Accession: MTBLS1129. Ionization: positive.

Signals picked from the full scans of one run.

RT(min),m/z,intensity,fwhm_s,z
8.00,709.495,4.9e3,21,-
8.00,349.185,4.1e3,13,-
8.00,196.314,7.7e3,65,-
8.00,390.199,7.1e3,3,-
8.00,327.201,3.2e3,3,-
8.00,769.591,2.9e3,3,1
8.00,794.602,2.9e3,4,-
8.01,312.328,1.2e4,3,-
8.01,393.209,1.2e4,1,-
8.01,316.931,1.0e4,2,-
8.01,403.228,2.9e3,3,-
8.01,387.199,1.2e4,3,1
8.01,118.064,1.2e4,13,-
8.01,391.195,1.2e4,3,1
8.01,520.374,1.0e4,4,1
8.01,445.230,9.8e3,3,1
8.01,513.218,6.8e3,4,1
8.01,371.225,5.9e3,3,-
8.01,542.355,4.5e3,4,-
8.01,462.218,4.3e3,3,-
8.01,220.023,4.2e3,12,-
8.02,406.534,1.1e4,3,-
8.02,360.323,5.7e3,6,-
8.02,530.211,4.3e3,2,1
8.02,466.533,3.5e3,3,-
8.02,321.313,3.5e3,6,1
8.02,399.249,2.9e3,8,-
8.03,422.301,1.7e4,6,1
8.03,460.269,4.9e3,22,-
8.03,165.112,4.1e3,23,-
8.03,734.568,4.0e3,18,-
8.03,627.532,3.9e3,9,-
8.03,327.195,3.1e3,5,-
8.03,731.602,2.9e3,29,-
8.04,247.163,5.1e3,10,-
8.04,164.116,3.4e3,23,-
8.04,473.368,3.0e3,3,-
8.04,245.099,2.9e3,4,-
8.05,138.102,6.5e3,25,-
8.05,384.306,4.2e3,8,-
8.05,190.107,3.5e3,51,-
8.06,236.073,6.0e3,3,-
8.06,189.112,4.5e3,26,-
8.06,561.418,2.9e3,4,-
8.07,234.040,1.4e4,2,-
8.07,133.063,3.1e3,3,-
8.08,393.218,4.9e3,4,-
8.08,564.437,4.2e3,5,1
8.09,199.187,1.0e4,113,-
8.09,746.601,6.5e3,45,-
8.11,445.333,4.8e3,33,-
8.11,248.052,3.4e3,2,-
8.12,218.151,5.0e3,3,-
8.13,218.148,4.8e3,9,-
8.13,271.154,3.0e3,3,-
8.13,399.247,2.9e3,3,-
8.13,681.577,1.9e4,3,1
8.13,850.553,1.7e4,4,1
8.13,766.568,8.0e3,3,1
8.13,798.540,5.1e3,5,-
8.13,586.417,4.8e3,6,1
8.13,703.560,4.8e3,4,1
8.13,349.180,4.6e3,7,-
8.14,625.390,1.8e4,48,1
8.14,756.548,1.7e4,3,1
8.14,437.192,1.4e4,9,1
8.14,339.181,1.4e4,5,1
8.14,794.602,1.4e4,3,1
8.14,796.582,1.2e4,3,1
8.14,441.299,6.2e3,9,1
8.14,725.549,6.0e3,3,1
8.14,220.023,5.0e3,7,-
8.14,806.570,4.4e3,3,1
8.14,711.407,4.4e3,3,1
8.14,670.423,3.8e3,12,1
8.14,824.541,3.8e3,7,1
8.14,475.155,3.5e3,3,-
8.14,782.851,3.5e3,2,-
8.14,455.321,3.3e3,6,-
8.14,190.109,3.2e3,3,-
8.14,867.545,3.2e3,7,-
8.14,543.142,3.1e3,3,-
8.14,301.073,1.4e4,10,1
8.14,463.200,1.4e4,3,1
8.14,835.661,1.3e4,4,1
8.14,651.566,1.3e4,3,1
8.14,753.584,1.2e4,3,-
8.14,378.208,8.7e3,4,1
8.14,754.537,7.7e3,4,1
8.14,834.592,7.4e3,4,-
8.14,876.564,6.2e3,4,1
8.14,557.218,5.0e3,8,1
8.14,643.257,4.8e3,10,1
8.14,824.553,4.7e3,3,1
8.14,283.261,4.6e3,3,-
8.14,742.569,3.9e3,4,-
8.14,723.493,3.6e3,4,-
8.14,833.649,3.5e3,3,-
8.14,867.537,3.2e3,25,-
8.14,818.600,3.0e3,4,1
8.14,673.550,3.0e3,3,1
8.15,780.548,1.9e4,3,1
8.15,327.225,1.6e4,3,1
8.15,158.963,9.7e3,4,-
8.15,414.265,8.4e3,4,-
8.15,697.525,6.6e3,3,1
8.15,740.555,3.8e3,4,-
8.15,877.565,3.2e3,3,-
8.15,426.217,3.2e3,8,-
8.15,282.281,3.1e3,3,-
8.15,261.130,1.1e4,22,-
8.15,337.103,8.6e3,47,-
8.15,365.134,4.1e3,33,-
8.16,158.152,5.0e3,61,-
8.17,719.629,7.1e3,3,1
8.17,220.026,4.8e3,3,-
8.17,403.258,3.3e3,2,-
8.17,414.271,7.0e3,9,-
8.18,384.202,3.3e3,5,-
8.18,354.283,8.4e3,69,-
8.19,365.300,6.7e3,3,-
8.21,421.233,5.3e3,8,-
8.21,195.156,2.9e3,105,-
8.22,494.565,1.1e4,3,1
8.23,460.269,5.3e3,18,1
8.23,230.138,4.1e3,10,-
8.23,787.599,3.5e3,8,-
8.23,399.250,4.0e3,19,-
8.24,383.203,1.7e4,26,-
8.24,473.368,3.1e3,3,-
8.25,471.328,4.5e3,2,-
8.25,568.567,4.4e3,4,1
8.25,384.307,4.4e3,23,1
8.25,327.201,3.2e3,5,-
8.26,421.232,4.4e3,11,-
8.26,640.584,3.5e3,4,1
8.27,359.239,8.7e3,56,1
8.27,610.576,6.1e3,3,1
8.27,429.335,3.4e3,9,-
8.29,336.326,4.9e3,3,1
8.29,746.603,3.5e3,11,-
8.29,100.074,2.9e3,98,-
8.30,137.106,3.9e3,41,-
8.30,176.116,2.9e3,12,-
8.31,426.218,3.9e3,28,-
8.31,471.331,3.8e3,4,-
8.31,428.335,1.1e4,23,-
8.31,357.137,8.4e3,69,-
8.32,226.948,5.1e3,4,-
8.33,247.163,6.8e3,6,-
8.33,136.020,6.6e3,171,-
8.33,407.335,4.4e3,3,1
8.34,472.361,1.0e4,24,-
8.34,245.099,4.7e3,9,-
8.34,272.152,3.8e3,6,-
8.34,360.903,2.9e3,20,-
8.35,344.230,2.9e3,19,-
8.35,235.043,2.9e3,3,-
8.36,247.167,6.5e3,4,-
8.37,312.091,7.6e3,3,1
8.37,229.139,1.3e4,43,-
8.38,445.338,4.0e3,4,-
8.39,633.149,9.0e3,3,1
8.39,149.081,6.2e3,52,-
8.39,177.112,4.3e3,29,-
8.39,327.196,3.2e3,12,-
8.40,248.055,4.9e3,10,-
8.40,362.909,3.1e3,2,-
8.40,191.127,2.9e3,83,-
8.41,190.107,4.0e3,18,-
8.41,522.596,1.4e4,4,1
8.41,247.163,7.1e3,4,-
8.42,686.437,5.7e3,15,-
8.42,226.952,5.5e3,7,-
8.42,508.580,3.4e3,6,-
8.42,425.213,1.8e4,63,-
8.42,243.938,4.4e3,8,-
8.42,218.151,3.7e3,3,-
8.43,820.613,4.2e3,3,1
8.43,133.072,2.9e3,8,-
8.44,663.452,1.4e4,14,-
8.44,685.435,1.3e4,15,-
8.44,709.508,8.7e3,15,1
8.44,163.096,5.4e3,53,-
8.44,230.141,4.7e3,4,-
8.44,175.096,3.3e3,101,-
8.44,176.116,3.1e3,20,-
8.44,776.583,7.6e3,4,1
8.44,245.096,4.6e3,3,-
8.44,306.128,3.3e3,33,-
8.45,781.544,3.6e3,4,-
8.45,204.122,3.3e3,47,-
8.46,421.228,2.9e3,1,-
8.46,732.559,1.4e4,3,1
8.46,737.520,6.1e3,3,1
8.47,292.114,3.9e3,40,-
8.47,139.096,3.5e3,16,-
8.47,235.040,2.9e3,2,-
8.48,229.139,1.2e4,3,-
8.48,693.488,1.1e4,4,1
